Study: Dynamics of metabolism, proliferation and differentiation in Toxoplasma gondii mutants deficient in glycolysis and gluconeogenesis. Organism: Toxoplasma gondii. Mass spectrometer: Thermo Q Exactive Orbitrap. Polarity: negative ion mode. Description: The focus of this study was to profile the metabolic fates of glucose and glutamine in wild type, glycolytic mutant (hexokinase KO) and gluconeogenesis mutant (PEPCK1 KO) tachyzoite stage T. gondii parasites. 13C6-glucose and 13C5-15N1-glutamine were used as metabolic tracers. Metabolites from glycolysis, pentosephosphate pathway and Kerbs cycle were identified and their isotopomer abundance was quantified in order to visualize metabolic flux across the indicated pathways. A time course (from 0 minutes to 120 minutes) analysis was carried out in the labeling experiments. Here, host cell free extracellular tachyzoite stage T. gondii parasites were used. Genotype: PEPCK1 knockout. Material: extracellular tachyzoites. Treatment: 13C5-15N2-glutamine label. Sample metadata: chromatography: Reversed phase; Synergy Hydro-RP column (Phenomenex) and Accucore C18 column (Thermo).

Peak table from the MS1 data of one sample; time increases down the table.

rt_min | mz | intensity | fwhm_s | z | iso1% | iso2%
0.15 | 165.018 | 7.2e4 | 2 | - | - | -
0.47 | 136.909 | 3.2e5 | 33 | - | - | -
0.69 | 123.945 | 2.2e5 | 26 | - | - | -
0.84 | 164.947 | 2.0e5 | 9 | - | - | -
0.92 | 304.908 | 1.5e5 | 1 | - | - | -
0.93 | 201.801 | 8.0e4 | 1 | - | - | -
0.93 | 161.849 | 7.0e4 | 2 | - | - | -
0.93 | 163.846 | 6.6e4 | 2 | - | - | -
0.94 | 221.842 | 1.2e5 | 2 | - | - | -
0.94 | 164.934 | 3.4e5 | 2 | 1 | 9 | 11
0.94 | 265.851 | 3.0e5 | 2 | - | - | -
0.94 | 294.879 | 2.8e5 | 2 | 1 | 23 | 46
0.94 | 219.845 | 2.4e5 | 2 | - | - | -
0.94 | 434.868 | 2.2e5 | 2 | - | - | -
0.94 | 346.895 | 2.1e5 | 2 | 1 | 13 | 44
0.94 | 259.816 | 1.9e5 | 2 | - | - | -
0.94 | 157.862 | 1.8e5 | 2 | - | - | -
0.94 | 178.948 | 1.7e5 | 3 | - | - | -
0.94 | 209.833 | 1.7e5 | 2 | - | - | -
0.94 | 294.892 | 1.7e5 | 2 | - | - | -
0.94 | 275.906 | 1.6e5 | 3 | - | - | -
0.94 | 175.968 | 1.0e5 | 3 | - | - | -
0.94 | 252.901 | 9.4e4 | 2 | - | - | -
0.94 | 210.940 | 9.2e4 | 2 | - | - | -
0.94 | 548.852 | 8.8e4 | 1 | - | - | -
0.94 | 122.893 | 8.7e4 | 2 | - | - | -
0.94 | 125.872 | 8.6e4 | 2 | - | - | -
0.94 | 305.910 | 8.5e4 | 2 | - | - | -
0.94 | 362.881 | 8.3e4 | 2 | - | - | -
0.94 | 138.920 | 8.1e4 | 2 | - | - | -
0.94 | 408.863 | 7.7e4 | 1 | - | - | -
0.94 | 176.825 | 6.9e4 | 6 | - | - | -
0.94 | 171.833 | 6.8e4 | 2 | - | - | -
0.94 | 343.894 | 6.8e4 | 2 | - | - | -
0.94 | 173.830 | 6.8e4 | 3 | - | - | -
0.94 | 236.931 | 6.7e4 | 2 | - | - | -
0.94 | 122.951 | 6.6e4 | 2 | - | - | -
0.94 | 310.871 | 6.6e4 | 2 | - | - | -
0.94 | 152.943 | 6.5e4 | 2 | - | - | -
0.95 | 486.882 | 3.4e5 | 2 | 1 | 20 | -
